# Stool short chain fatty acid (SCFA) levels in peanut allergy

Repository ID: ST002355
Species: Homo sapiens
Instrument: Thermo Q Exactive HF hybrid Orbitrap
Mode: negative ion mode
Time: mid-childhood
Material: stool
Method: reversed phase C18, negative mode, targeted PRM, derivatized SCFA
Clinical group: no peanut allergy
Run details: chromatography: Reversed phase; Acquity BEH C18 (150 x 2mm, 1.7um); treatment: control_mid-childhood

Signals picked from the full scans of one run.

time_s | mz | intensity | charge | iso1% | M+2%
434 | 344.1250 | 1.2e4 | - | - | -
434 | 411.1092 | 7.2e3 | - | - | -
434 | 355.1218 | 6.6e3 | - | - | -
434 | 282.0728 | 8.2e3 | - | - | -
435 | 198.9218 | 6.6e3 | - | - | -
435 | 379.1557 | 6.3e3 | - | - | -
435 | 272.8895 | 6.3e3 | - | - | -
435 | 252.8825 | 6.4e3 | - | - | -
435 | 311.0446 | 6.4e3 | - | - | -
435 | 369.8605 | 5.9e3 | - | - | -
435 | 433.8362 | 6.1e3 | - | - | -
435 | 174.9965 | 1.4e4 | - | - | -
435 | 209.0117 | 6.9e3 | - | - | -
435 | 213.0373 | 6.6e3 | - | - | -
436 | 230.1109 | 7.1e3 | - | - | -
436 | 273.1341 | 9.4e3 | - | - | -
436 | 283.0642 | 7.0e3 | - | - | -
436 | 423.8422 | 6.3e3 | - | - | -
436 | 209.9183 | 8.2e3 | - | - | -
436 | 162.0185 | 7.9e3 | - | - | -
436 | 235.8612 | 7.9e3 | - | - | -
436 | 160.9343 | 7.2e3 | - | - | -
437 | 177.9045 | 7.7e3 | - | - | -
437 | 153.8673 | 7.1e3 | - | - | -
437 | 313.8801 | 7.1e3 | - | - | -
437 | 212.8861 | 6.3e3 | - | - | -
437 | 263.0687 | 6.1e3 | - | - | -
437 | 344.1614 | 6.0e3 | - | - | -
437 | 324.9421 | 6.0e3 | - | - | -
437 | 200.9396 | 5.9e3 | - | - | -
437 | 214.1441 | 1.7e4 | - | - | -
437 | 175.0601 | 7.5e3 | - | - | -
437 | 155.8729 | 7.0e3 | - | - | -
437 | 219.8618 | 6.2e3 | - | - | -
437 | 280.9377 | 6.0e3 | - | - | -
437 | 288.9142 | 9.0e3 | - | - | -
438 | 182.0640 | 1.9e4 | - | - | -
438 | 160.9142 | 1.7e4 | - | - | -
438 | 286.9078 | 9.8e3 | - | - | -
438 | 426.8476 | 6.3e3 | - | - | -
438 | 185.0421 | 9.4e3 | - | - | -
438 | 315.8770 | 6.3e3 | - | - | -
438 | 330.1458 | 2.0e4 | - | - | -
438 | 234.0514 | 1.8e4 | - | - | -
438 | 369.1373 | 7.4e3 | - | - | -
438 | 444.8905 | 6.8e3 | - | - | -
439 | 179.0452 | 1.5e4 | - | - | -
439 | 197.9222 | 8.7e3 | - | - | -
439 | 241.8819 | 1.9e4 | - | - | -
439 | 321.0773 | 8.5e3 | - | - | -
439 | 237.9555 | 7.1e3 | - | - | -
439 | 259.1547 | 5.8e3 | - | - | -
439 | 296.0203 | 1.9e4 | - | - | -
439 | 174.9963 | 1.7e4 | - | - | -
439 | 397.1297 | 1.5e4 | - | - | -
439 | 181.0157 | 1.1e4 | - | - | -
439 | 297.1340 | 1.1e4 | - | - | -
439 | 298.0174 | 6.9e3 | - | - | -
439 | 183.9136 | 6.9e3 | - | - | -
439 | 331.1386 | 6.9e3 | - | - | -
439 | 244.9390 | 6.5e3 | - | - | -
439 | 320.8704 | 5.8e3 | - | - | -
440 | 323.0393 | 1.3e4 | - | - | -
440 | 385.8793 | 1.1e4 | - | - | -
440 | 154.9893 | 8.5e3 | - | - | -
440 | 385.0490 | 5.8e3 | - | - | -
440 | 483.2091 | 1.6e4 | - | - | -
440 | 242.8739 | 8.1e3 | - | - | -
440 | 323.9000 | 6.8e3 | - | - | -
440 | 225.1125 | 6.3e3 | - | - | -
440 | 252.8828 | 6.0e3 | - | - | -
440 | 420.2136 | 2.4e4 | 1 | 24 | -
440 | 456.1901 | 9.5e3 | - | - | -
440 | 188.0999 | 5.9e3 | - | - | -
441 | 168.9478 | 7.1e3 | - | - | -
441 | 265.9101 | 6.4e3 | - | - | -
441 | 343.8931 | 7.0e3 | - | - | -
441 | 193.0497 | 6.0e3 | - | - | -
441 | 215.0090 | 2.3e4 | - | - | -
441 | 160.9141 | 1.7e4 | - | - | -
441 | 176.8162 | 7.3e3 | - | - | -
442 | 318.9517 | 6.2e3 | - | - | -
442 | 187.9408 | 7.2e3 | - | - | -
442 | 344.1613 | 6.3e3 | - | - | -
443 | 181.9309 | 8.4e3 | - | - | -
443 | 209.0117 | 6.5e3 | - | - | -
443 | 245.1389 | 1.1e4 | - | - | -
443 | 296.1438 | 1.6e4 | - | - | -
443 | 219.9493 | 7.2e3 | - | - | -
443 | 213.0372 | 6.3e3 | - | - | -
444 | 257.8187 | 1.3e4 | - | - | -
444 | 174.9966 | 1.2e4 | - | - | -
444 | 237.8970 | 6.5e3 | - | - | -
444 | 215.0666 | 6.0e3 | - | - | -
444 | 316.8744 | 6.0e3 | - | - | -
444 | 285.1162 | 9.8e3 | - | - | -
444 | 152.9242 | 7.2e3 | - | - | -
444 | 256.8946 | 7.8e3 | - | - | -
445 | 244.8970 | 9.5e3 | - | - | -
445 | 237.9555 | 7.4e3 | - | - | -
445 | 207.9179 | 7.0e3 | - | - | -
445 | 279.9542 | 6.5e3 | - | - | -
445 | 265.9102 | 6.4e3 | - | - | -
445 | 174.9142 | 1.6e4 | - | - | -
445 | 283.0853 | 8.0e3 | - | - | -
445 | 169.0495 | 7.5e3 | - | - | -
445 | 183.0265 | 7.0e3 | - | - | -
445 | 207.9752 | 6.5e3 | - | - | -
446 | 340.0216 | 1.8e4 | - | - | -
446 | 179.0339 | 6.5e3 | - | - | -
446 | 355.8555 | 6.2e3 | - | - | -
446 | 437.8479 | 8.0e3 | - | - | -
446 | 386.8617 | 5.9e3 | - | - | -
446 | 174.9960 | 1.6e4 | - | - | -
446 | 162.0185 | 1.0e4 | - | - | -
446 | 345.8637 | 6.5e3 | - | - | -
446 | 181.0152 | 1.0e4 | - | - | -
446 | 249.9182 | 6.8e3 | - | - | -
447 | 194.9456 | 7.9e3 | - | - | -
447 | 411.8543 | 8.3e3 | - | - | -
447 | 189.0759 | 7.7e3 | - | - | -
447 | 285.1340 | 7.4e3 | - | - | -
447 | 242.8747 | 7.4e3 | - | - | -
448 | 365.8884 | 1.0e4 | - | - | -
448 | 344.1615 | 5.9e3 | - | - | -
448 | 373.9047 | 6.9e3 | - | - | -
448 | 355.8548 | 6.4e3 | - | - | -
448 | 365.1600 | 1.2e4 | - | - | -
448 | 322.1947 | 8.8e3 | - | - | -
449 | 174.9138 | 1.7e4 | - | - | -
449 | 350.9233 | 7.2e3 | - | - | -
449 | 198.9218 | 7.1e3 | - | - | -
449 | 207.9753 | 6.2e3 | - | - | -
449 | 265.9273 | 6.1e3 | - | - | -
449 | 197.8070 | 5.9e3 | - | - | -
449 | 259.9089 | 7.6e3 | - | - | -
449 | 200.9972 | 6.3e3 | - | - | -
449 | 259.1183 | 2.2e4 | - | - | -
449 | 389.1791 | 1.1e4 | - | - | -
449 | 320.8857 | 7.7e3 | - | - | -
449 | 214.1441 | 6.3e3 | - | - | -
449 | 200.9396 | 6.0e3 | - | - | -
450 | 183.9135 | 6.7e3 | - | - | -
450 | 324.9421 | 6.4e3 | - | - | -
450 | 459.8839 | 6.2e3 | - | - | -
450 | 343.8931 | 6.1e3 | - | - | -
450 | 315.8770 | 5.9e3 | - | - | -
450 | 210.9828 | 6.7e3 | - | - | -
450 | 168.8351 | 6.5e3 | - | - | -
450 | 220.8704 | 5.9e3 | - | - | -
450 | 337.8885 | 8.2e3 | - | - | -
450 | 238.8893 | 7.5e3 | - | - | -
451 | 160.9142 | 1.4e4 | - | - | -
451 | 180.9290 | 1.1e4 | - | - | -
451 | 365.8884 | 1.0e4 | - | - | -
451 | 169.8326 | 9.7e3 | - | - | -
451 | 316.8743 | 8.0e3 | - | - | -
451 | 240.9242 | 6.6e3 | - | - | -
451 | 180.9115 | 6.0e3 | - | - | -
451 | 283.1005 | 1.7e4 | - | - | -
451 | 153.8674 | 7.2e3 | - | - | -
451 | 283.0642 | 6.1e3 | - | - | -
452 | 174.9965 | 1.7e4 | - | - | -
452 | 181.0159 | 1.1e4 | - | - | -
452 | 351.9006 | 9.2e3 | - | - | -
452 | 242.8742 | 8.9e3 | - | - | -
452 | 235.9901 | 8.0e3 | - | - | -
452 | 164.0454 | 7.0e3 | - | - | -
452 | 287.9053 | 6.2e3 | - | - | -
452 | 273.0976 | 6.0e3 | - | - | -
452 | 160.9142 | 1.4e4 | - | - | -
452 | 295.8813 | 7.8e3 | - | - | -
452 | 385.1324 | 7.0e3 | - | - | -
453 | 187.8726 | 1.1e4 | - | - | -
453 | 329.1601 | 6.1e3 | - | - | -
453 | 160.8915 | 5.8e3 | - | - | -
453 | 317.8917 | 1.7e4 | - | - | -
453 | 263.8890 | 8.4e3 | - | - | -
453 | 181.0151 | 8.3e3 | - | - | -
453 | 282.9493 | 6.1e3 | - | - | -
453 | 219.8619 | 6.6e3 | - | - | -
453 | 393.8933 | 6.0e3 | - | - | -
454 | 235.8615 | 8.2e3 | - | - | -
454 | 242.8745 | 6.7e3 | - | - | -
454 | 266.9941 | 7.0e3 | - | - | -
454 | 345.8638 | 6.5e3 | - | - | -
454 | 285.1163 | 6.5e3 | - | - | -
454 | 355.1217 | 6.2e3 | - | - | -
454 | 208.0355 | 6.2e3 | - | - | -
454 | 245.8925 | 6.0e3 | - | - | -
454 | 188.8866 | 5.9e3 | - | - | -
454 | 214.1441 | 5.8e3 | - | - | -
454 | 249.9182 | 6.6e3 | - | - | -
454 | 359.1532 | 6.3e3 | - | - | -
455 | 165.9295 | 7.9e3 | - | - | -
455 | 283.1183 | 6.9e3 | - | - | -
455 | 318.9517 | 6.7e3 | - | - | -
455 | 154.9453 | 6.4e3 | - | - | -
455 | 279.9542 | 6.2e3 | - | - | -
455 | 166.9422 | 5.9e3 | - | - | -
455 | 322.8926 | 5.8e3 | - | - | -
455 | 177.9046 | 7.5e3 | - | - | -
455 | 255.1234 | 7.3e3 | - | - | -
455 | 243.0869 | 6.7e3 | - | - | -
455 | 265.9102 | 7.7e3 | - | - | -
455 | 227.0530 | 7.1e3 | - | - | -
455 | 207.9753 | 6.6e3 | - | - | -
455 | 269.0487 | 6.1e3 | - | - | -
455 | 159.8927 | 6.9e3 | - | - | -
455 | 269.1028 | 6.1e3 | - | - | -
456 | 264.9281 | 6.5e3 | - | - | -
456 | 167.8356 | 1.2e4 | - | - | -
456 | 259.0132 | 5.9e3 | - | - | -
456 | 180.9291 | 1.0e4 | - | - | -
457 | 187.0602 | 7.5e3 | - | - | -
457 | 384.8932 | 6.5e3 | - | - | -
457 | 281.1391 | 6.4e3 | - | - | -
457 | 313.1645 | 5.8e3 | - | - | -
457 | 433.8361 | 6.5e3 | - | - | -
457 | 280.9378 | 6.2e3 | - | - | -
457 | 240.0443 | 6.1e3 | - | - | -
458 | 174.9961 | 1.5e4 | - | - | -
458 | 181.0154 | 9.8e3 | - | - | -
458 | 200.9396 | 6.4e3 | - | - | -
458 | 179.0339 | 6.3e3 | - | - | -
458 | 313.8801 | 6.4e3 | - | - | -
458 | 311.0956 | 6.3e3 | - | - | -
459 | 242.8745 | 8.1e3 | - | - | -
459 | 328.1301 | 7.6e3 | - | - | -
459 | 249.9183 | 6.7e3 | - | - | -
459 | 398.8861 | 7.3e3 | - | - | -
459 | 182.9875 | 1.4e4 | - | - | -
459 | 365.8884 | 9.7e3 | - | - | -
459 | 170.8698 | 6.0e3 | - | - | -
460 | 174.9138 | 1.6e4 | - | - | -
460 | 200.1283 | 5.9e3 | - | - | -
460 | 190.9463 | 9.6e3 | - | - | -
461 | 187.0602 | 7.5e3 | - | - | -
461 | 215.0666 | 6.8e3 | - | - | -
461 | 356.9404 | 6.2e3 | - | - | -
462 | 289.0926 | 1.8e4 | - | - | -
462 | 217.1074 | 6.2e3 | - | - | -
462 | 369.8605 | 6.2e3 | - | - | -
462 | 311.1497 | 1.4e4 | - | - | -
462 | 160.8915 | 6.2e3 | - | - | -
462 | 283.0642 | 5.9e3 | - | - | -
462 | 183.9135 | 7.8e3 | - | - | -
463 | 160.9141 | 1.1e4 | - | - | -
463 | 189.1122 | 7.8e3 | - | - | -
463 | 174.9138 | 1.6e4 | - | - | -
463 | 223.0277 | 1.4e4 | - | - | -
463 | 222.0513 | 1.2e4 | - | - | -
463 | 238.8894 | 6.7e3 | - | - | -
463 | 318.9517 | 5.9e3 | - | - | -
464 | 241.0383 | 1.9e4 | - | - | -
464 | 168.0291 | 1.2e4 | - | - | -
464 | 287.0440 | 2.2e4 | - | - | -
464 | 160.9140 | 1.2e4 | - | - | -
464 | 221.0754 | 9.2e3 | - | - | -
464 | 297.0797 | 2.2e4 | - | - | -
464 | 283.0681 | 8.6e3 | - | - | -
465 | 256.8946 | 8.3e3 | - | - | -
465 | 193.0497 | 5.9e3 | - | - | -
465 | 411.8542 | 7.3e3 | - | - | -
465 | 198.0784 | 6.2e3 | - | - | -
465 | 411.1092 | 6.3e3 | - | - | -
465 | 387.8758 | 6.2e3 | - | - | -
466 | 417.9246 | 6.0e3 | - | - | -
466 | 315.8633 | 5.9e3 | - | - | -
466 | 323.9088 | 2.1e4 | - | - | -
466 | 329.8380 | 5.8e3 | - | - | -
467 | 165.8932 | 1.2e4 | - | - | -
467 | 198.9218 | 7.4e3 | - | - | -
467 | 174.9959 | 1.7e4 | - | - | -
467 | 160.9141 | 1.4e4 | - | - | -
467 | 181.0152 | 1.1e4 | - | - | -
467 | 235.9898 | 8.1e3 | - | - | -
467 | 233.9175 | 6.3e3 | - | - | -
467 | 153.8674 | 6.1e3 | - | - | -
467 | 215.0666 | 6.0e3 | - | - | -
467 | 257.1390 | 1.8e4 | - | - | -
467 | 241.1076 | 8.5e3 | - | - | -
467 | 162.0185 | 8.2e3 | - | - | -
467 | 228.9934 | 1.3e4 | - | - | -
467 | 219.9493 | 8.0e3 | - | - | -
467 | 168.9479 | 7.4e3 | - | - | -
467 | 200.9972 | 6.4e3 | - | - | -
467 | 316.8744 | 6.4e3 | - | - | -
468 | 200.1283 | 7.2e3 | - | - | -
468 | 327.1631 | 6.1e3 | - | - | -
468 | 322.8926 | 5.9e3 | - | - | -
468 | 352.9117 | 6.7e3 | - | - | -
468 | 324.9421 | 6.1e3 | - | - | -
468 | 192.0657 | 7.6e3 | - | - | -
469 | 420.9064 | 7.0e3 | - | - | -
469 | 249.9183 | 6.2e3 | - | - | -
469 | 196.8939 | 6.3e3 | - | - | -
469 | 235.8617 | 6.9e3 | - | - | -
469 | 339.1994 | 6.7e3 | - | - | -
469 | 343.8931 | 6.2e3 | - | - | -
469 | 351.0880 | 6.1e3 | - | - | -
470 | 210.9828 | 6.3e3 | - | - | -
470 | 170.8698 | 6.2e3 | - | - | -
470 | 321.9033 | 1.4e4 | - | - | -
470 | 171.1016 | 1.3e4 | - | - | -
470 | 312.9349 | 7.3e3 | - | - | -
470 | 283.0642 | 6.4e3 | - | - | -
470 | 238.8893 | 6.4e3 | - | - | -
470 | 171.9400 | 6.3e3 | - | - | -
470 | 175.0601 | 6.1e3 | - | - | -
470 | 227.1282 | 6.0e3 | - | - | -
470 | 464.8779 | 5.8e3 | - | - | -
470 | 411.1092 | 6.8e3 | - | - | -
470 | 256.8945 | 6.1e3 | - | - | -
471 | 229.1439 | 1.4e4 | - | - | -
471 | 197.0809 | 6.5e3 | - | - | -
471 | 240.9241 | 5.9e3 | - | - | -
471 | 261.8505 | 1.2e4 | - | - | -
471 | 266.9941 | 6.8e3 | - | - | -
471 | 163.9402 | 6.6e3 | - | - | -
471 | 183.0264 | 6.4e3 | - | - | -
471 | 259.9089 | 6.2e3 | - | - | -
472 | 200.9972 | 5.8e3 | - | - | -
472 | 234.1575 | 5.8e3 | - | - | -
472 | 285.0799 | 6.0e3 | - | - | -
472 | 339.1266 | 1.3e4 | - | - | -
472 | 371.1166 | 5.9e3 | - | - | -
473 | 425.1249 | 8.8e3 | - | - | -
473 | 267.8864 | 6.6e3 | - | - | -
473 | 367.1757 | 6.4e3 | - | - | -
473 | 213.0373 | 6.3e3 | - | - | -
473 | 310.8617 | 5.9e3 | - | - | -
473 | 280.0935 | 1.8e4 | - | - | -
473 | 328.1301 | 1.4e4 | - | - | -
473 | 420.8407 | 1.3e4 | - | - | -
473 | 274.9599 | 7.5e3 | - | - | -
473 | 189.0759 | 6.5e3 | - | - | -
473 | 323.9000 | 6.1e3 | - | - | -
473 | 273.0626 | 6.4e3 | - | - | -
474 | 358.1408 | 1.3e4 | - | - | -
474 | 185.9151 | 1.1e4 | - | - | -
474 | 237.9555 | 6.5e3 | - | - | -
474 | 201.9052 | 1.4e4 | - | - | -
474 | 160.8915 | 6.4e3 | - | - | -
474 | 318.9516 | 6.4e3 | - | - | -
474 | 265.9102 | 6.9e3 | - | - | -
474 | 395.1141 | 1.2e4 | - | - | -
474 | 309.1526 | 1.0e4 | - | - | -
474 | 284.8858 | 7.6e3 | - | - | -
474 | 259.0132 | 6.4e3 | - | - | -
475 | 373.9047 | 7.2e3 | - | - | -
475 | 350.9233 | 6.7e3 | - | - | -
475 | 329.1602 | 6.1e3 | - | - | -
475 | 359.1704 | 6.6e3 | - | - | -
475 | 175.0600 | 6.4e3 | - | - | -
475 | 251.9014 | 5.9e3 | - | - | -
475 | 433.8360 | 5.8e3 | - | - | -
475 | 159.1015 | 1.4e4 | - | - | -
475 | 320.8857 | 6.4e3 | - | - | -
476 | 201.0144 | 9.8e3 | - | - | -
476 | 223.0910 | 1.2e4 | - | - | -
476 | 242.8743 | 1.0e4 | - | - | -
476 | 358.1772 | 8.5e3 | - | - | -
476 | 342.1457 | 7.6e3 | - | - | -
476 | 398.8861 | 6.5e3 | - | - | -
476 | 322.8926 | 6.0e3 | - | - | -
476 | 349.0785 | 1.6e4 | - | - | -
476 | 206.0063 | 1.4e4 | - | - | -
476 | 363.8690 | 9.7e3 | - | - | -
476 | 354.0705 | 8.3e3 | - | - | -
476 | 266.9941 | 7.2e3 | - | - | -
476 | 322.0678 | 6.9e3 | - | - | -
476 | 322.0596 | 6.4e3 | - | - | -
476 | 425.1614 | 6.0e3 | - | - | -
477 | 332.0884 | 1.6e4 | - | - | -
477 | 193.0861 | 1.5e4 | - | - | -
477 | 266.9473 | 1.1e4 | - | - | -
477 | 164.0454 | 7.9e3 | - | - | -
477 | 308.8897 | 7.8e3 | - | - | -
477 | 403.8780 | 7.5e3 | - | - | -
477 | 329.8380 | 6.1e3 | - | - | -
477 | 175.9922 | 1.7e4 | - | - | -
477 | 291.0823 | 1.3e4 | - | - | -
477 | 184.0241 | 1.2e4 | - | - | -
477 | 239.0921 | 8.1e3 | - | - | -
477 | 237.9443 | 6.4e3 | - | - | -
477 | 197.9222 | 6.2e3 | - | - | -
477 | 249.0739 | 5.9e3 | - | - | -
477 | 325.1653 | 1.2e4 | - | - | -
477 | 176.8830 | 8.4e3 | - | - | -
477 | 357.1011 | 7.6e3 | - | - | -
477 | 197.0810 | 6.8e3 | - | - | -
477 | 203.0554 | 5.9e3 | - | - | -
478 | 325.1110 | 1.8e4 | - | - | -
478 | 298.1292 | 1.4e4 | - | - | -
478 | 237.8970 | 7.4e3 | - | - | -
478 | 393.8934 | 6.7e3 | - | - | -
478 | 210.9491 | 6.3e3 | - | - | -
478 | 154.9453 | 6.2e3 | - | - | -
478 | 274.9599 | 5.9e3 | - | - | -
